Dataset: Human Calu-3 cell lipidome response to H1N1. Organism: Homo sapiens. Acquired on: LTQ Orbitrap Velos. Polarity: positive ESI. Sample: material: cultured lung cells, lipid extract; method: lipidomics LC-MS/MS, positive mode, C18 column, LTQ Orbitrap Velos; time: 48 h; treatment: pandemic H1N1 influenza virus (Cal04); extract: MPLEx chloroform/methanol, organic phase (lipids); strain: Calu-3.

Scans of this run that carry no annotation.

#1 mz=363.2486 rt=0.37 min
strong (>30%): 246.9951
medium (5-30%): 148.9962 265.1169 345.0323 346.0014
weak (<5%): 167.0475 219.0579 247.8417 251.2914 261.0512 275.0845 280.8907 286.9346 299.9629 300.8959 303.0951 304.8921 317.3659 318.9351 322.9763 326.3888 328.1676

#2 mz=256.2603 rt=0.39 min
strong (>30%): 238.2044 239.1005
medium (5-30%): 177.1774 179.1448 196.1239 199.0483 212.2099 213.9858 214.9653 215.9212 220.2429 233.9405
weak (<5%): 99.0465 126.0868 136.1365 165.1565 171.0489 197.1671 199.9424 210.2547 212.9896 228.0938

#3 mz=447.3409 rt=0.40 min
strong (>30%): 318.8517 358.8936 407.7827
medium (5-30%): 138.9910 140.9891 149.0210 179.0321 267.9653 269.9635 308.7589 316.8527 328.8477 356.8967 367.7411 389.7740 417.7789
weak (<5%): 155.1732 180.8223 268.7057 296.0331 369.7414 442.0942

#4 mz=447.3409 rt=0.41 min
strong (>30%): 141.1304 289.1095 307.1004 430.4373 431.1826
medium (5-30%): 99.1204 149.0247 167.0070 268.8989 406.8784 412.2572 428.9378
weak (<5%): 289.9028 327.3509 365.4491 371.0289 374.8853 383.8629 387.0600 388.6985 389.6907 402.1155

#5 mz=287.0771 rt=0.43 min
strong (>30%): 177.0214
medium (5-30%): 205.0440 241.1104 269.1573 270.0902
weak (<5%): 151.1010 155.0607 188.8826 195.0818 207.0430 211.1959 215.0363 225.0024 227.0066 228.0187 229.0922 242.9589 245.2490 245.9824 251.2098

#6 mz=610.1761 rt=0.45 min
strong (>30%): 355.0649
medium (5-30%): 149.0426 221.0811 239.0913 281.0472 285.0057 299.0573 400.9783 415.0309 418.9883
weak (<5%): 167.0532 225.0401 227.9226 229.9201 266.9947 268.9751 318.8529 320.8462 326.9613 339.0379 344.9710 489.0490

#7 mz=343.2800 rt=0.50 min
strong (>30%): 320.8498
medium (5-30%): 229.9211 316.8542 319.8541 330.8452
weak (<5%): 120.9792 138.9909 164.0547 206.9741 231.9183 239.9157 240.2282 243.0974 290.8036 302.8380 318.8515 326.8492 328.8426 329.8519 343.2845

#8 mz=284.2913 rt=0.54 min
strong (>30%): 242.8695 266.1230 267.1493
medium (5-30%): 99.1210 111.0569 163.1704 174.0520 174.9207 185.0993 192.0258 196.1086 222.8930 239.2165 240.0603 240.9652 248.1301 249.1408 256.1908
weak (<5%): 147.0267 170.0036 172.1415 177.9407

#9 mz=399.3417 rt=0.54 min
strong (>30%): 101.0586 111.0426 129.0529 199.0698 367.7405
medium (5-30%): 98.9831 101.0945 143.0078 145.0459 147.0625 199.8213 213.0508 232.9004 269.0200 278.8095 299.1577 300.2855 320.8561 358.8716 360.1269 377.7364
weak (<5%): 307.3310

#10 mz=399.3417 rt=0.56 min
strong (>30%): 255.2090 299.1551
medium (5-30%): 129.0567 199.0407 273.2027 338.8666 357.9102 381.3483
weak (<5%): 111.0689 127.0817 269.2254 274.1129 322.9233 335.9173 337.0002 339.9198 355.9930 357.0417 358.7977 363.1702 372.7100 382.3517

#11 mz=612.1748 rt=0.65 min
strong (>30%): 355.0642 356.0651 357.0627
medium (5-30%): 149.0427 221.0807 222.0811 223.0772 229.9200 239.0911 285.0031 286.0050 287.0021 299.0593 301.0554 318.8521 320.8504 351.8399 402.9743 417.0327 420.9896
weak (<5%): 92.8731 241.0879

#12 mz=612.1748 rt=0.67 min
strong (>30%): 355.0011 356.1013 357.0363
medium (5-30%): 269.0617 281.0747 372.9605 548.7147 551.7236 556.3426 579.1154 594.1675 595.0806
weak (<5%): 220.9396 222.0309 252.9224 283.1472 505.3918 526.9442 550.3742 553.8882 567.8682 570.7068

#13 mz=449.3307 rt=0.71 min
strong (>30%): 358.8948 360.8921 409.7813
medium (5-30%): 109.0744 138.9908 140.9893 179.0332 181.0307 318.8508 320.8500 369.7419 391.7717 407.7796 408.7871 419.7757
weak (<5%): 171.8450 277.0931 296.9734 317.3632 354.9066 379.7411 437.0877

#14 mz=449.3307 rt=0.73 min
strong (>30%): 308.1015 391.0696 404.9785 407.8837 413.9782 430.8308 431.8166 432.9132
medium (5-30%): 109.0374 149.0061 272.8236 290.0265 291.1478 376.8822 377.7720 386.2343 393.0999 405.8550 408.9511 421.2798 424.8945 440.1740

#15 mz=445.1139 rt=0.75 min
strong (>30%): 356.8947 405.7849
medium (5-30%): 149.0430 179.0321 316.8515 341.0099 359.0231 415.7815 432.7738
weak (<5%): 102.1060 111.1058 138.9912 142.8452

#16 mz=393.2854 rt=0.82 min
strong (>30%): 148.9586 150.0331 280.1810 281.1345 375.0074 375.8639
medium (5-30%): 71.0494 113.1534 151.0561 155.0138 167.0515 168.0805 217.0692 262.1591 263.2346 295.7239 333.0451 348.9830 351.8231 352.7307 357.1505 365.8849

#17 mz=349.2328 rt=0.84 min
strong (>30%): 148.9522 233.0615 247.2066 331.1189 332.2597
medium (5-30%): 136.0530 195.0666 209.1020 219.1758 235.1456 245.7741 251.1223 265.1270 285.9850 287.1655 289.2063 291.1569 293.2265 303.1771 307.8642 308.7915 321.0090

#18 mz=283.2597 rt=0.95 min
strong (>30%): 265.1726
medium (5-30%): 133.1203 177.1197 199.1371 223.1076 241.8886 247.2296 266.2160
weak (<5%): 83.0652 165.2046 171.1923 181.0112 191.2302 205.1635 213.1850 225.1221 227.2477 237.2973 238.2284 242.8328 253.3161 255.2112

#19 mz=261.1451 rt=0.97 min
strong (>30%): 199.0547 215.1145 216.9676 219.9135 243.0360 244.0551
medium (5-30%): 107.1345 135.1632 138.9001 147.0398 147.9134 165.1102 190.1986 191.1510 197.1738 201.0452 203.1060 204.0431 205.2410 217.9265 221.1482 225.0506

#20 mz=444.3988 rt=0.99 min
strong (>30%): 426.1559 427.3007
medium (5-30%): 256.1138 263.0030 283.0363 285.1299 286.9547 336.3463 363.8270 379.9628 381.0010 382.0299 383.9929 397.8636 399.3159 401.1053 402.9626 403.9630 404.6703 409.9942 414.7636 428.1850

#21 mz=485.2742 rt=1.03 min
strong (>30%): 421.9464 424.8894 440.9615 443.8206 445.0163 466.7967
medium (5-30%): 222.2656 290.3242 328.1293 362.9961 387.4480 400.0858 405.2562 425.8377 426.9438 427.7542 439.9291 441.8704 450.1221 455.2469 458.6647 468.6549

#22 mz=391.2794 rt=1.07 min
strong (>30%): 148.9673 279.1326
medium (5-30%): 71.0877 113.0812 166.9740 261.0377
weak (<5%): 275.1518 373.0897 374.1447

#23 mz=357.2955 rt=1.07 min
strong (>30%): 267.9638 316.8535
medium (5-30%): 115.0374 227.9218 298.8434 326.8488
weak (<5%): 100.0985 106.8649 115.9626 156.8902 209.9111 223.1014 237.9179 268.9694 275.9738 276.8126 281.9148 287.0026 313.2820 317.8552 323.0151 357.2988

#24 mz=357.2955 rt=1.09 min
strong (>30%): 114.9392 245.0606
medium (5-30%): 113.1037 132.9612 227.1462 315.7111 339.1563 339.9916
weak (<5%): 296.9865 301.0737 316.8302 322.1534 348.7927

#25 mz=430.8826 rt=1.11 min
strong (>30%): 318.8939 320.8755
medium (5-30%): 208.8604
weak (<5%): 210.8995 342.0310 389.8892 404.0758 412.9355

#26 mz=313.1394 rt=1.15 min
strong (>30%): 101.0587 111.0426 129.0528 183.0988 255.8859 271.1628 280.8079 290.8033
medium (5-30%): 91.0530 95.0845 107.9075 108.8552 115.9622 139.1425 176.9328 250.2100

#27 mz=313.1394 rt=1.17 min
strong (>30%): 183.0745 205.0692 267.2279 295.1719
medium (5-30%): 97.1115 128.9923 149.0202 185.0125 195.1611 201.0405 207.0960 211.0433 214.8293 216.2699 225.2704 233.0493 239.1231 241.2334 249.0715 253.9360 271.2413 296.1813

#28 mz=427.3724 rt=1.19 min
strong (>30%): 101.0583 111.0426 129.0528
medium (5-30%): 147.0631 269.2065
weak (<5%): 136.0596 185.1151 315.0175 340.4191 342.8145 390.9157 407.2347

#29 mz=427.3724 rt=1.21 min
strong (>30%): 269.0937
medium (5-30%): 128.9640 287.1245
weak (<5%): 110.9740 141.1277 269.7951 315.1723 364.8969 385.8303 386.9122 408.9564 410.0140

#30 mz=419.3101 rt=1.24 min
strong (>30%): 127.0681 275.1006 293.1250
medium (5-30%): 149.0062 221.1456 374.9218 377.8209 378.7710 401.0115 401.9451
weak (<5%): 167.1600 296.2344 297.3257 345.2830 355.9102 356.9280 359.0665 359.7417 360.8548 373.9302 376.7198 391.7068

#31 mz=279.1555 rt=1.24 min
strong (>30%): 149.0211
medium (5-30%): 95.0843 109.0996 162.8415 169.0463 229.9215 233.1597 234.0677 251.9230 255.9085 261.2161

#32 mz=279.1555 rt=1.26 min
strong (>30%): 204.9777
medium (5-30%): 148.8979 166.9609 237.8950 243.1938 261.1532
weak (<5%): 97.1048 121.1334 125.1114 181.1344 203.2609 207.0736 209.1034 219.0852 223.1195 232.9448 234.8411 238.8281 262.1074

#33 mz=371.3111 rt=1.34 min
strong (>30%): 101.0585 111.0426 129.0529
medium (5-30%): 138.9912 147.0632 195.0328 285.0043 316.8555 329.0795 348.8990 355.0652 361.9557
weak (<5%): 100.0149 107.1060 116.9660 132.8317 186.8850 196.7850 296.7146

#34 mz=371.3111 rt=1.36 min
strong (>30%): 241.0867 259.0884
medium (5-30%): 128.9780 146.9556 353.0442 355.0628
weak (<5%): 111.0665 227.1465 271.1185 326.9915 329.7966 330.8527 354.0462

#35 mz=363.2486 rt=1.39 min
strong (>30%): 247.0123
medium (5-30%): 99.0914 148.9916 265.2143 345.0452
weak (<5%): 180.9613 276.9208 280.9660 300.9919 302.9691 303.7946 314.9378 318.8564 322.3788 323.1044 335.0043 345.9649 346.8987

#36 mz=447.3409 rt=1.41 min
strong (>30%): 358.8931 407.7829
medium (5-30%): 149.0208 179.0325 316.8546 318.8518 356.8958 389.7748 417.7784
weak (<5%): 267.2423

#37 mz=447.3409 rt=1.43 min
strong (>30%): 141.0777 289.0975 307.1187 431.1192
medium (5-30%): 85.1112 99.0343 383.7987 387.8863 402.8917 405.7160 429.0246 430.0740 438.7100
weak (<5%): 149.0574 257.1538 317.1893 331.0307 339.2325 384.7870 405.0693 419.4020 437.9307

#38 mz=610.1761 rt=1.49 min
strong (>30%): 355.0648
medium (5-30%): 149.0425 221.0808 239.0912 281.0471 285.0055 299.0568 400.9777 415.0312 418.9887
weak (<5%): 167.0526 225.0399 227.9225 229.9193 266.9940 268.9737 318.8502 326.9599 339.0264 344.9700 373.0715 489.0449

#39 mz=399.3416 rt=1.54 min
strong (>30%): 101.0584 111.0425 129.0527 199.0697
medium (5-30%): 98.9834 101.0946 143.0085 147.0630 220.1906 255.1910 299.1577 335.0692 367.7408 376.7386 377.0818 377.7377
weak (<5%): 106.8860 107.9125 111.1125 296.7844

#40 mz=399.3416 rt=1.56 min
strong (>30%): 255.1328 299.1165
medium (5-30%): 129.0382 198.9916 273.2417 381.1807 382.1331
weak (<5%): 111.0818 259.2426 289.1465 300.2838 338.9912 339.9765 341.0861 343.3454 355.0656 357.9111 358.8526 362.9873 372.7548 382.9310 390.6620

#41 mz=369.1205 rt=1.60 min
strong (>30%): 327.0735 369.1198
weak (<5%): 107.9655 137.9885 191.1061 200.0272 206.9700 264.8547 294.9495 344.6916 346.8960

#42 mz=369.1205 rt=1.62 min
strong (>30%): 327.0070
medium (5-30%): 233.2570 309.0823 313.1776 321.9756 327.9279 351.0258 352.1143 360.1661
weak (<5%): 175.1516 190.1245 234.1066 257.1727 264.3007 277.0310 280.9949 287.1693 295.2661 305.8770 308.0310 310.0937 324.0346

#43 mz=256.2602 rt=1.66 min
strong (>30%): 215.8160 238.1265 239.1251
medium (5-30%): 107.9544 141.1371 168.0064 168.9203 186.0042 196.2484 196.9778 200.0698 211.1223 212.9622 214.8452 220.2571 221.0047
weak (<5%): 104.9653 185.0860 193.1529 236.0742 239.9609 246.0718

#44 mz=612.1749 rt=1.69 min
strong (>30%): 355.0649 356.0661 357.0624
medium (5-30%): 149.0426 191.9969 221.0813 222.0795 223.0762 239.0921 241.0890 246.7285 281.0470 283.0452 285.0058 287.0027 299.0565 300.0565 301.0545 346.9623 402.9756 417.0271 477.1750

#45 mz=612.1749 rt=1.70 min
strong (>30%): 355.0693 356.1441 357.0461
medium (5-30%): 281.0337 371.0690 373.2126 417.1454 579.1296 594.0662 595.1875
weak (<5%): 221.0447 252.8173 269.0397 282.0866 408.9828 505.1227 513.8154 532.1635 549.1637 551.8700 556.3171 575.7443

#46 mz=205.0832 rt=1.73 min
strong (>30%): 146.0326 161.0560 163.0355 205.0862
medium (5-30%): 106.8830 107.0839 116.9937 120.9806 121.0993 135.1151 138.9908 143.0101 145.0260 163.0006 163.9655 164.0424 174.0383 178.0220 187.1087 187.1444 188.9848 189.0609

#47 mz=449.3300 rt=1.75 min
strong (>30%): 358.8943 409.7812
medium (5-30%): 109.0744 179.0335 181.0305 294.0688 318.8500 320.8503 360.8922 390.7214 408.7854 419.7779
weak (<5%): 112.9533 130.0262 141.8783 145.0959 216.2727 313.0468 418.7663

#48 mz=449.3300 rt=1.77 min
strong (>30%): 387.1503 407.8896 431.3059 432.2469 433.0574
medium (5-30%): 181.0263 290.1786 290.9785 296.9399 309.2172 316.2151 345.0934 351.3299 356.0312 365.2282 385.7411 389.2073 403.8694 404.8895 408.8382 413.3800 422.9070

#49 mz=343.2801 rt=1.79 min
strong (>30%): 320.8499
medium (5-30%): 229.9206 231.9180 316.8528 318.8515 319.8531 330.8456
weak (<5%): 99.9051 133.0562 138.9907 240.2284 243.0952 258.8569 326.8499 333.6933 343.2807

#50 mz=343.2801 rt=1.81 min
strong (>30%): 119.0315 231.1021 243.1235 325.1442
medium (5-30%): 225.7539 227.2581 240.2965 279.3107 280.1189 280.9252 283.1937 299.0803 301.8519 302.8470 307.2947 308.0182 320.7154 325.8483
weak (<5%): 203.1821 231.8512 259.0236 317.7637

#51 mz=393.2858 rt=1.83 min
strong (>30%): 148.9645 150.0966 150.9199 262.2657 280.0710 281.0782 375.3887
medium (5-30%): 71.0643 113.0523 114.0234 167.0586 263.1365 275.1833 282.9270 329.9587 332.8406 333.8214 349.9123 351.6802 352.7809 357.4384 376.4169

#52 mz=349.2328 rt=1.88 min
strong (>30%): 148.9853 233.1113 247.0564 331.0770
medium (5-30%): 85.0996 99.1271 151.1462 193.0764 243.1054 250.9343 261.1801 265.1294 288.9361 289.9394 293.2570 303.2081 307.8824 308.8426 313.1301 329.0466 331.7995 340.2472

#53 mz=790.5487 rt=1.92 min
strong (>30%): 605.6543 773.4943
medium (5-30%): 558.1862 572.5242 609.2340 628.9185 632.2273 662.7976 670.6912 677.1775 692.7494 727.4133 733.1360 751.9983 758.6737 772.5986
weak (<5%): 341.7309 689.6995

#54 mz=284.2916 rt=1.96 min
strong (>30%): 223.1494 266.2325 267.1834
medium (5-30%): 150.1809 163.0284 169.0670 184.0643 186.9315 200.2298 201.0599 205.8627 224.1113 228.1569 229.1020 238.1047 239.2813 240.0771 242.9633 243.8846 248.2916 249.1190 249.9534

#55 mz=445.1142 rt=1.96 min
strong (>30%): 356.8955 405.7853
medium (5-30%): 101.9294 117.9009 140.8856 149.0438 179.0327 316.8529 341.0150 359.0233 362.0859 415.7808

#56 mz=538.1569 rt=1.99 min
strong (>30%): 149.0426 281.0478 283.0450 299.0576 301.0552 417.0280
medium (5-30%): 151.0392 167.0529 221.0815 223.0681 229.9192 267.9633 269.9622 282.0469 300.0585 346.9699 361.0220 415.0210 416.0301 449.8247 498.7107 505.1010

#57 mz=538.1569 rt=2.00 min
strong (>30%): 505.0968 521.1337
medium (5-30%): 281.0729 282.0896 283.0644 519.9946
weak (<5%): 268.0043 270.0421 395.9183 429.2255 431.0433 453.9465 474.7932 475.9469 478.1074 478.9300 492.4785 493.7992 494.8016 497.0612 497.8918 532.3808

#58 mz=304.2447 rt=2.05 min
strong (>30%): 113.0520 262.8472 276.9175 287.1571
medium (5-30%): 164.9381 171.0749 180.1811 212.1648 215.8765 227.0318 231.9791 233.0693 243.9461 244.8323 260.0143 269.2111 276.2527 285.9617 289.3024
weak (<5%): 111.1022

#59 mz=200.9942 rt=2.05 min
strong (>30%): 159.9677
medium (5-30%): 114.0531 118.9655 157.0244 177.9780
weak (<5%): 100.9557 108.0426 108.9816 115.9790 115.9997 129.0517 133.9886 142.0321 155.8798 159.0049 173.8901 183.0984 186.0513

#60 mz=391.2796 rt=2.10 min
strong (>30%): 148.9484 279.1144
medium (5-30%): 113.0793 166.9462 261.0781
weak (<5%): 373.1480 374.2279
